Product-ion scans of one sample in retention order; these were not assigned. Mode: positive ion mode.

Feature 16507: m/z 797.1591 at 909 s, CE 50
513.8573	999

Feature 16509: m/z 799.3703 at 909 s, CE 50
625.3714	999

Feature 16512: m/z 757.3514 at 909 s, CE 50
588.6109	999

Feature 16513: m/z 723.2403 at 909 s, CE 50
110.0717	999
84.0806	608
129.1015	505
94.0329	407
120.0811	333
447.2393	328

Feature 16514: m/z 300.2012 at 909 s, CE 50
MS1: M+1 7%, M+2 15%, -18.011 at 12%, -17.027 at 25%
228.4238	999
107.5947	771
64.3127	764
66.5477	757
110.9407	726
119.6659	710
57.9045	708
50.6732	697
113.7166	697
69.6658	675

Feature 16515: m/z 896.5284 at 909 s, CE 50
110.0710	999
129.1026	648
120.0813	545
378.1687	165
614.4725	163
693.6367	160
104.9207	145

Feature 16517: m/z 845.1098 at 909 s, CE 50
110.0712	999
129.1027	264
120.0801	231
574.0709	191
88.8842	186
347.0679	178
604.7051	157
503.4301	155

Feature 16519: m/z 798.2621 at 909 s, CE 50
110.0715	999
84.0809	558
86.0964	377
129.1020	360
567.8674	310
316.3470	298
244.0632	278
329.3268	267

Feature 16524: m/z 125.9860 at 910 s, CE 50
108.0448	999
42.1560	497

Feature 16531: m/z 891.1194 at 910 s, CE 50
760.1752	999

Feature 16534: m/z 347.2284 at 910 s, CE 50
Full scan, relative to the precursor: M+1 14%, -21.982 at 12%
84.0808	999
150.5691	345

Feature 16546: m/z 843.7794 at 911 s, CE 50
654.3668	999

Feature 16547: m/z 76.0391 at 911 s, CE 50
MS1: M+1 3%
76.0393	999
55.3112	832

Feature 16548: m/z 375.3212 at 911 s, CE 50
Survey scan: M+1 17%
310.5219	999
153.0921	908
227.2568	882
61.2402	819
94.5624	731

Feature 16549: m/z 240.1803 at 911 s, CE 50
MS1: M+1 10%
225.1942	999
225.9743	852
69.3563	847
94.5691	804
57.7946	800

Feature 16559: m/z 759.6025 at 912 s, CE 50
510.0822	999
527.8048	979
733.2985	971
588.0751	935
482.6681	919
409.2094	919
414.7374	914
422.9818	892
427.5079	870
436.7252	860

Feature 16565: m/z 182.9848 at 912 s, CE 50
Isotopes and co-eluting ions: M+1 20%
113.9639	999
124.7486	882
42.6665	817
87.3556	652

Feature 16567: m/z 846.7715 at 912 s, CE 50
110.0710	999
120.0807	362
129.1019	308
118.5884	182
104.3355	162

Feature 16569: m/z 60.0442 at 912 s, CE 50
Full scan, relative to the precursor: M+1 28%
60.0443	999
43.0178	365
42.0337	21

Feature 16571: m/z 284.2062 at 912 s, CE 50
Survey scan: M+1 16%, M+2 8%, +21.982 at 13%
222.3178	999
246.9045	993
83.2069	974
99.3401	961
85.9984	884
57.8842	841
173.1312	836
210.2907	821

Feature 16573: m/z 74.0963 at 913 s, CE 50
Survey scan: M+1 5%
74.0964	999
46.0651	110

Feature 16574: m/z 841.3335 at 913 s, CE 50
767.4346	999
654.3619	868
430.5070	847

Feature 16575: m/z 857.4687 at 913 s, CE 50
790.4810	999
564.4404	781
725.9276	738

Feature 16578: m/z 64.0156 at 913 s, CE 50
42.3969	999
43.0660	982

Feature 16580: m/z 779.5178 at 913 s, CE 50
710.7330	999

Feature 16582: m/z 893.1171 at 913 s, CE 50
445.3963	999

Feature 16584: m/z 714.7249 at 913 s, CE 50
588.5120	999
414.6075	925
536.5804	897
675.9597	869
649.3820	830
696.8558	828
517.6257	811
517.8537	794
612.2630	777
461.7340	774

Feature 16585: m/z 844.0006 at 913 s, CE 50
591.0630	999

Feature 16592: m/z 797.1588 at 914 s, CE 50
767.4477	999
538.7018	652
464.2168	618

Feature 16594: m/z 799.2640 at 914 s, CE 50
788.7164	999
607.5287	948

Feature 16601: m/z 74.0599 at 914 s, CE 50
46.0650	999
74.0602	80

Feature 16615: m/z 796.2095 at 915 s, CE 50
110.0714	999
84.0806	939
86.0965	648
552.4651	597
372.0226	581
179.9579	553
155.1616	539

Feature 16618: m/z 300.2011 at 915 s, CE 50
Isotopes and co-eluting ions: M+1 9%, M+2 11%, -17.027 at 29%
89.0592	999
227.9849	944
124.1393	871
100.8893	861

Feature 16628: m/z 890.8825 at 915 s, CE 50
767.4540	999
820.4861	739
554.3004	693
852.1451	691
446.8249	603
484.2854	566
544.8889	525

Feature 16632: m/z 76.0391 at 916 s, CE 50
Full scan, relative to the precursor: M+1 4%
76.0396	999
49.3037	333
54.0075	330
40.4632	312

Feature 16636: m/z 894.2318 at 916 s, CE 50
110.0712	999
129.1022	300
120.0814	239
548.3256	78

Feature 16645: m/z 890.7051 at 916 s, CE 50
654.3687	999

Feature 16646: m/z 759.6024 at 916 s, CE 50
586.9008	999

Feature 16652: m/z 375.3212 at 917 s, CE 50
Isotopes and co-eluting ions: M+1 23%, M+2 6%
93.1428	999
101.9451	901
129.1713	828
58.9740	791

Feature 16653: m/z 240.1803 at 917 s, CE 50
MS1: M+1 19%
201.2367	999
59.1609	792

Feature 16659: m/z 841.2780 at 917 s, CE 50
654.3621	999
728.3735	723

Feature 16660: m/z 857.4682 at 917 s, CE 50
854.5189	999

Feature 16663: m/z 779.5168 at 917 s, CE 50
560.0646	999
523.2778	931

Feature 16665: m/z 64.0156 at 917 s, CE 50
51.6804	999
42.7531	959
43.4632	931
45.3026	928
50.6602	912

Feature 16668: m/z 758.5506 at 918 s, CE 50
84.0807	999
110.0712	844
86.0965	543
544.7028	398
190.0663	386
616.7582	372
129.1025	358

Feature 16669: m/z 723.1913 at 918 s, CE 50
110.0717	999
84.0803	797
86.0960	559
512.4871	327
129.1029	323

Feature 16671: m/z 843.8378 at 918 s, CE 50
654.3687	999

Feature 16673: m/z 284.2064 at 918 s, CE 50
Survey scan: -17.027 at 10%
247.9351	999
90.0997	944
268.1478	923
275.3128	912

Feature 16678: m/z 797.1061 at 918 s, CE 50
553.3068	999
537.6088	990
681.4169	899

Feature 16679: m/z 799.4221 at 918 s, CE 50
411.5023	999

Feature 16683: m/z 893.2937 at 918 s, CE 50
544.9801	999
466.0144	951

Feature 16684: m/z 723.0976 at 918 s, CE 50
110.0717	999
84.0806	915
86.0965	473
120.0805	298
561.6059	275
76.0431	274
278.7670	270

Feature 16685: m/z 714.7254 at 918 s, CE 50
84.0808	999
129.1024	861
86.0963	647
257.9037	600

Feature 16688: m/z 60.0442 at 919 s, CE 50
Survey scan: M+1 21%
60.0443	999
43.0178	390
42.0338	20
47.9854	8

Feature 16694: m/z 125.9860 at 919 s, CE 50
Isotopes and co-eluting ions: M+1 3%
84.9596	999
108.0443	586
52.9487	445

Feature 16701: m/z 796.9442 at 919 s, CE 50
971.2209	999
829.9958	884

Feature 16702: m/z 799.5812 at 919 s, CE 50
1071.7220	999
1009.2574	987

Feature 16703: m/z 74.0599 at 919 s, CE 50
46.0651	999
74.0601	83

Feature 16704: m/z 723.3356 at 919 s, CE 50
110.0715	999
84.0807	799
86.0965	701
120.0812	400
129.1030	370
294.3104	358
319.2165	295
202.9689	261

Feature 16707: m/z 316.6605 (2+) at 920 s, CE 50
120.0809	999
72.1486	584
110.0710	557
242.8079	549
256.5901	513
527.4569	490
504.8055	482
94.3014	438

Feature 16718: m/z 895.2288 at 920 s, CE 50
110.0713	999
120.0807	499
129.1026	385
235.0544	187

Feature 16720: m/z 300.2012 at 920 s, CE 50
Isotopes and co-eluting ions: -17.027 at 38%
88.2310	999
57.0449	942
56.7123	820
168.6217	820
78.7048	794
55.7343	784
56.7982	746

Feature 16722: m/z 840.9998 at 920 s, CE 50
553.3069	999
838.6743	900
417.1439	833

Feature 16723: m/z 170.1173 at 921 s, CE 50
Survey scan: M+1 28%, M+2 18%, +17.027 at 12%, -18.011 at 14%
55.0541	999
98.3411	983
136.5483	875
85.4022	864
117.7850	858
60.9231	856
55.7899	815
58.4304	807

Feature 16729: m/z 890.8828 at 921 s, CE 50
767.4481	999
430.2644	747

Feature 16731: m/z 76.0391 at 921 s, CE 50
76.0395	999
42.9019	547

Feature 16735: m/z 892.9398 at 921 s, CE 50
767.4388	999
480.9852	848
484.4103	822

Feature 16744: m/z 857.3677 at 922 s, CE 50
725.9254	999
665.9734	693
789.9789	672
476.0352	619

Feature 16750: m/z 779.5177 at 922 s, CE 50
724.4911	999
540.0127	996
598.8837	980
424.9701	956
476.1728	901
422.2859	891
608.7806	888
577.4249	839
638.5671	830
406.8190	826

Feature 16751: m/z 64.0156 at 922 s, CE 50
58.6180	999
50.5472	968
45.5082	943

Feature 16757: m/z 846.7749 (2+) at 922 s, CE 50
169.0977	999
1032.6923	992
1658.2365	948
304.7179	936
1040.2708	936
695.2631	865
754.4961	826
317.3485	805
209.1019	779
331.2013	751

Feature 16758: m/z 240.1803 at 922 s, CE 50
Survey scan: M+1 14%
85.5014	999
55.8616	899

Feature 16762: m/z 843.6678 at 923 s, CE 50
410.2756	999

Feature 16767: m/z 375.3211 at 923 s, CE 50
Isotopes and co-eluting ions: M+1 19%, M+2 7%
128.2462	999
93.3022	938
322.0334	925
158.6393	887
87.1933	871
285.7194	852
278.3597	840
277.2474	792

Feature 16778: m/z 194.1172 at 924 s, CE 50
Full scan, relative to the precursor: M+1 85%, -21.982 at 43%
135.0441	999
194.1168	413
58.0651	266
107.0491	201

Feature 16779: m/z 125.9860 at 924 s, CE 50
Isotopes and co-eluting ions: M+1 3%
108.0444	999
84.9597	822
87.8663	467

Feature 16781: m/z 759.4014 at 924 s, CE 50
621.3109	999

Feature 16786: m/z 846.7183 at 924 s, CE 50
752.9876	999
569.9669	845
505.4184	830
692.9379	827
605.3461	823
443.8661	807
774.8972	804
643.5482	795
734.6600	792
581.3365	762

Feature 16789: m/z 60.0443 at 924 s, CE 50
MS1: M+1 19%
60.0443	999
43.0178	378
42.0337	12

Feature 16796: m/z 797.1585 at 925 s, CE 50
5455.5703	999
1421.2411	918
1054.6079	832

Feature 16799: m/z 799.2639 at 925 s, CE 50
485.9853	999
715.6348	863

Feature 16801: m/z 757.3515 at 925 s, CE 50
614.4231	999
655.3491	939

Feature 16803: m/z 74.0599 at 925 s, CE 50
46.0651	999
74.0603	115

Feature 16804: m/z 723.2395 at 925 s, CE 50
666.8948	999
445.7472	830
488.4179	802

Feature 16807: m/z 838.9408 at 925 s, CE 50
110.0715	999
228.4308	592
166.7406	569
104.4203	515
114.5661	462

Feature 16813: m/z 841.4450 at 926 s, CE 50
767.4466	999
654.3604	922
656.3720	837
798.7881	748
493.0369	602

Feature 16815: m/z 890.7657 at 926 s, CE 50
654.3564	999
767.4435	963
768.4427	668
772.9259	591

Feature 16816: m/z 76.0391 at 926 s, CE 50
76.0395	999
52.3722	635
46.5612	579

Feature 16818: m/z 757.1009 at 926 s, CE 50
405.0495	999

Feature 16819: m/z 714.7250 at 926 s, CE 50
5198.6592	999
5815.8403	859
1648.5476	779
1108.2742	661
773.6345	659

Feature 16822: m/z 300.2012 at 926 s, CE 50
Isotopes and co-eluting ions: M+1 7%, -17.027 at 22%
228.4289	999
86.6418	597
192.5461	593

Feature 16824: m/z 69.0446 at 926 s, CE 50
69.0446	999
41.0076	104
64.6104	103
50.8527	99
53.6261	91

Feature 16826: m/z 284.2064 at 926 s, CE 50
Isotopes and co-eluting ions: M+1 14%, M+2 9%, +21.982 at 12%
64.6924	999
57.2180	998
138.2272	865
81.1314	754

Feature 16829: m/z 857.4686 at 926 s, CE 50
700.0767	999
733.5453	875
726.4169	863
678.3927	786
647.4095	747

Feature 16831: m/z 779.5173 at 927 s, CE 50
670.8230	999

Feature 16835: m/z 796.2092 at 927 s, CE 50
110.0713	999
228.4426	672
794.5034	607
228.4163	603
122.5994	597
218.3829	542

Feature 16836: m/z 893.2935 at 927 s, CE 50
472.2855	999

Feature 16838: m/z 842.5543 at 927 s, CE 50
110.0712	999
120.0808	358
129.1025	341
136.0757	145

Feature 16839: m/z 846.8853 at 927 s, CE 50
110.0712	999
120.0809	350
129.1025	291
622.1131	102

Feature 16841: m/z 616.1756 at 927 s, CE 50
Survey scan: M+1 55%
616.1718	999
498.1522	739
557.1659	737
497.1424	256
264.1927	163

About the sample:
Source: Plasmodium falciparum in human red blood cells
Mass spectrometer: Thermo Orbitrap Exploris 240
Strain: PfD7-GFP
Material: red blood cells
Dose: 41 µM
Time: 12 h
Health: infected
This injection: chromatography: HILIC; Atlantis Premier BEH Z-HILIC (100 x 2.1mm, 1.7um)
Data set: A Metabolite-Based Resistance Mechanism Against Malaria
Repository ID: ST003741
